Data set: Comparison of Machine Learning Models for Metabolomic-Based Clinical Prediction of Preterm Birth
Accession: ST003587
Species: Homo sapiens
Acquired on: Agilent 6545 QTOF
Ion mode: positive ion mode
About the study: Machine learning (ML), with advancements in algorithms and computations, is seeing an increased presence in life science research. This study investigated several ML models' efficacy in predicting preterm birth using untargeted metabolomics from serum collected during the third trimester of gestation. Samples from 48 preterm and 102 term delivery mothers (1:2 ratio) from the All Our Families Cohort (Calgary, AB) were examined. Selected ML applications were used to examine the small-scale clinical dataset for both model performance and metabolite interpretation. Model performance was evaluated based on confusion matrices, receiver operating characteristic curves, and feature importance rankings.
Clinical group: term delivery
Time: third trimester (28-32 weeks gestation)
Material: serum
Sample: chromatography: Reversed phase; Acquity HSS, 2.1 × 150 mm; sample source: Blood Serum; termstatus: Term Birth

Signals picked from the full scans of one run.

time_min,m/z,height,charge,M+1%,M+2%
5.38,163.073,8.8e2,-,-,-
5.39,190.075,1.1e3,2,24,-
5.39,362.222,1.0e3,-,-,-
5.39,331.172,6.6e2,-,-,-
5.39,379.142,6.4e2,-,-,-
5.39,96.023,5.5e2,-,-,-
5.40,153.091,3.8e3,-,-,-
5.40,125.541,3.6e3,-,-,-
5.40,266.047,1.6e3,-,-,-
5.40,208.065,8.4e2,-,-,-
5.40,277.141,1.9e3,1,13,-
5.40,125.095,1.7e3,-,-,-
5.40,311.145,8.4e2,-,-,-
5.40,216.069,6.5e2,-,-,-
5.41,209.048,3.2e3,-,-,-
5.41,385.158,1.3e3,1,20,-
5.41,272.185,1.2e3,-,-,-
5.41,241.141,6.5e2,-,-,-
5.41,116.536,6.1e2,-,-,-
5.41,151.052,5.7e2,-,-,-
5.41,472.256,5.5e2,-,-,-
5.41,207.099,3.7e3,1,12,-
5.41,197.117,1.4e3,-,-,-
5.41,167.038,1.1e3,-,-,-
5.43,213.121,2.5e3,-,-,-
5.43,171.101,2.2e3,-,-,-
5.43,630.740,8.5e2,2,83,-
5.43,345.092,5.8e2,-,-,-
5.43,523.307,2.5e3,1,22,-
5.43,638.724,2.0e3,2,59,-
5.43,619.750,1.8e3,2,62,-
5.44,183.101,1.3e3,-,-,-
5.44,646.709,6.2e2,2,65,-
5.44,195.090,6.6e2,-,-,-
5.45,399.234,8.0e2,-,-,-
5.45,286.201,1.3e3,-,-,-
5.45,186.091,6.7e2,-,-,-
5.46,283.114,2.0e3,-,-,-
5.46,101.043,8.8e2,-,-,-
5.46,107.070,7.9e2,-,-,-
5.46,493.260,7.0e2,-,-,-
5.46,121.557,5.9e2,-,-,-
5.46,145.017,5.7e2,-,-,-
5.46,221.078,4.0e3,1,10,-
5.46,373.182,1.2e3,-,-,-
5.46,494.267,7.4e2,-,-,-
5.47,425.300,1.8e3,1,25,-
5.48,241.104,3.7e3,1,14,-
5.49,123.080,3.6e3,1,9,-
5.49,241.204,1.8e3,2,34,-
5.49,223.169,1.6e3,-,-,-
5.49,213.049,1.3e3,-,-,-
5.49,109.064,1.0e3,-,-,-
5.49,124.534,5.9e2,-,-,-
5.49,287.146,3.4e3,1,15,-
5.50,343.172,2.0e3,1,18,-
5.50,182.190,1.0e3,-,-,-
5.51,253.104,1.9e3,-,-,-
5.51,281.135,1.1e3,-,-,-
5.51,284.057,6.8e2,-,-,-
5.51,199.081,5.5e2,-,-,-
5.51,273.168,2.6e3,1,15,-
5.51,134.547,1.4e3,-,-,-
5.51,211.094,1.3e3,-,-,-
5.51,197.078,1.3e3,-,-,-
5.51,214.143,9.2e2,-,-,-
5.51,251.087,5.5e2,-,-,-
5.52,253.140,3.8e3,1,11,-
5.52,227.059,1.0e3,-,-,-
5.53,233.076,9.8e2,-,-,-
5.53,375.197,7.8e2,-,-,-
5.54,191.115,6.6e2,-,-,-
5.54,497.308,5.9e2,-,-,-
5.54,277.102,5.5e2,-,-,-
5.54,215.127,1.0e3,-,-,-
5.55,227.126,1.8e3,-,-,-
5.56,567.334,1.6e3,-,-,-
5.56,291.120,1.0e3,-,-,-
5.56,216.196,8.4e2,-,-,-
5.56,154.123,1.1e3,-,-,-
5.57,225.146,8.9e2,-,-,-
5.58,241.104,3.5e3,1,11,-
5.58,267.120,3.1e3,1,13,-
5.58,283.151,1.9e3,1,16,-
5.58,101.060,1.6e3,-,-,-
5.58,202.017,1.6e3,-,-,-
5.58,208.035,8.3e2,-,-,-
5.59,160.991,2.5e3,-,-,-
5.59,217.990,1.5e3,-,-,-
5.59,262.987,6.0e2,-,-,-
5.60,235.154,2.1e3,-,-,-
5.60,197.115,1.3e3,-,-,-
5.60,137.054,6.7e2,-,-,-
5.61,444.315,6.1e2,-,-,-
5.61,244.155,6.1e2,-,-,-
5.62,351.111,8.0e2,-,-,-
5.62,139.075,7.3e2,-,-,-
5.62,208.131,6.6e2,-,-,-
5.62,86.517,5.4e2,-,-,-
5.62,271.115,3.8e3,1,13,-
5.62,245.174,9.9e2,-,-,-
5.62,112.991,5.5e2,-,-,-
5.62,238.143,5.4e2,-,-,-
5.63,99.080,2.7e3,-,-,-
5.63,235.093,1.7e3,-,-,-
5.63,307.151,1.6e3,-,-,-
5.63,71.085,1.1e3,-,-,-
5.63,136.056,7.1e2,-,-,-
5.64,191.128,3.4e3,1,12,-
5.64,218.087,2.0e3,-,-,-
5.64,292.070,1.6e3,-,-,-
5.64,201.096,1.5e3,-,-,-
5.64,296.156,1.2e3,-,-,-
5.64,161.065,1.1e3,-,-,-
5.64,285.065,1.0e3,-,-,-
5.64,202.113,9.9e2,-,-,-
5.64,611.359,8.7e2,-,-,-
5.64,209.079,8.5e2,-,-,-
5.64,211.101,8.1e2,-,-,-
5.64,345.187,5.7e2,-,-,-
5.64,213.110,3.9e3,1,10,-
5.64,465.200,1.2e3,-,-,-
5.64,127.111,9.7e2,-,-,-
5.64,401.183,8.6e2,-,-,-
5.64,434.158,7.5e2,-,-,-
5.64,117.091,7.2e2,-,-,-
5.64,291.051,6.9e2,-,-,-
5.65,109.101,2.3e3,-,-,-
5.65,172.028,1.9e3,-,-,-
5.65,155.107,8.0e2,-,-,-
5.65,265.141,1.4e3,-,-,-
5.65,126.549,1.1e3,-,-,-
5.65,488.282,6.5e2,-,-,-
5.66,275.101,2.5e3,-,-,-
5.66,177.089,2.1e3,-,-,-
5.66,248.090,5.9e2,-,-,-
5.67,186.221,1.2e3,-,-,-
5.67,273.120,1.7e3,-,-,-
5.67,191.031,1.3e3,-,-,-
5.67,184.206,8.5e2,-,-,-
5.67,299.145,6.4e2,-,-,-
5.68,122.097,1.3e3,-,-,-
5.68,188.107,1.2e3,-,-,-
5.68,205.133,8.7e2,-,-,-
5.68,235.130,7.8e2,-,-,-
5.68,167.117,5.3e2,-,-,-
5.69,419.224,9.0e2,1,31,-
5.69,142.122,7.5e2,-,-,-
5.69,139.112,6.3e2,-,-,-
5.70,220.130,1.5e3,-,-,-
5.70,181.120,1.0e3,-,-,-
5.71,269.136,3.4e3,1,13,-
5.71,488.342,6.3e2,-,-,-
5.72,267.156,1.7e3,-,-,-
5.73,207.159,1.7e3,-,-,-
5.73,261.109,8.0e2,-,-,-
5.74,280.165,1.7e3,1,27,-
5.74,130.065,7.7e2,-,-,-
5.74,489.161,6.3e2,-,-,-
5.75,176.071,1.0e3,-,-,-
5.76,259.130,5.6e2,-,-,-
5.76,213.148,5.5e2,-,-,-
5.76,315.177,7.3e2,-,-,-
5.76,227.164,6.7e2,-,-,-
5.76,263.185,5.9e2,-,-,-
5.77,245.174,4.3e3,1,11,-
5.77,153.128,1.3e3,-,-,-
5.77,227.125,6.1e2,-,-,-
5.77,333.214,6.0e2,-,-,-
5.77,355.126,1.6e3,-,-,-
5.77,151.070,1.1e3,-,-,-
5.77,224.127,6.8e2,-,-,-
5.78,463.250,1.1e3,-,-,-
5.78,135.117,5.9e2,-,-,-
5.78,183.078,4.5e3,1,8,-
5.78,98.984,1.7e3,-,-,-
5.78,90.507,1.2e3,-,-,-
5.78,301.118,6.8e2,-,-,-
5.79,310.200,1.8e3,1,18,-
5.79,538.326,9.1e2,-,-,-
5.79,309.226,8.6e2,-,-,-
5.80,357.188,3.7e3,1,13,-
5.80,91.504,5.6e2,-,-,-
5.80,146.980,5.8e2,-,-,-
5.81,416.351,6.2e2,-,-,-
5.81,265.104,1.2e3,-,-,-
5.81,164.070,1.1e3,-,-,-
5.81,203.104,9.1e2,-,-,-
5.81,238.143,6.6e2,-,-,-
5.82,537.323,4.3e3,-,-,-
5.82,200.128,1.3e3,-,-,-
5.82,314.231,1.1e3,-,-,-
5.82,507.276,6.5e2,-,-,-
5.82,241.141,2.2e3,-,-,-
5.82,169.086,1.7e3,-,-,-
5.82,269.099,8.3e2,-,-,-
5.82,206.115,6.8e2,-,-,-
5.82,327.177,5.6e2,-,-,-
5.83,156.068,7.6e2,-,-,-
5.83,225.110,1.2e3,-,-,-
